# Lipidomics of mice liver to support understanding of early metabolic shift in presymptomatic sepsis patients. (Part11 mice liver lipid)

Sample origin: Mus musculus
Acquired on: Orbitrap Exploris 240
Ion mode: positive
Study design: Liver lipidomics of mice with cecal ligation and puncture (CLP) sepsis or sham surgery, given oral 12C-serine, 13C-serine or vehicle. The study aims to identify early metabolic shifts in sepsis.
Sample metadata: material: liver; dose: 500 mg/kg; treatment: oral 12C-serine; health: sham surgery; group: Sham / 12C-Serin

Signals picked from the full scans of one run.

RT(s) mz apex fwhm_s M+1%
393 475.004 1.4e6 7 37
393 612.163 1.3e6 8 63
393 746.221 4.9e5 7 44
393 523.098 4.9e5 6 -
393 727.234 3.7e5 7 -
394 656.195 6.1e5 7 -
395 570.547 1.5e6 6 42
395 968.260 7.3e5 12 72
395 792.576 4.0e5 12 -
395 774.251 3.6e5 9 -
395 971.258 3.5e5 5 -
396 759.590 1.9e6 5 61
396 814.537 8.6e5 12 54
396 798.528 5.0e5 5 -
396 482.405 3.6e5 24 -
396 386.378 2.8e5 7 -
396 748.566 2.6e5 5 -
396 776.522 4.0e6 6 47
396 778.535 3.5e6 7 47
396 940.229 9.2e5 11 89
396 916.195 8.8e5 6 -
396 716.514 4.1e5 8 -
396 840.506 3.5e5 5 -
396 816.589 3.1e5 5 -
396 917.151 2.7e5 5 -
397 914.195 2.4e6 23 -
397 790.537 2.1e6 6 49
397 752.522 1.7e6 8 -
397 742.561 7.7e5 5 40
397 882.600 7.0e5 6 -
397 788.521 6.4e5 6 59
397 730.536 5.0e5 8 63
397 232.928 2.7e5 5 -
398 766.531 2.5e6 10 -
398 397.754 7.2e5 5 39
398 401.739 4.9e5 5 -
398 502.293 4.2e5 5 -
398 754.533 3.6e5 6 -
398 893.299 3.1e5 5 -
398 956.241 3.0e5 7 -
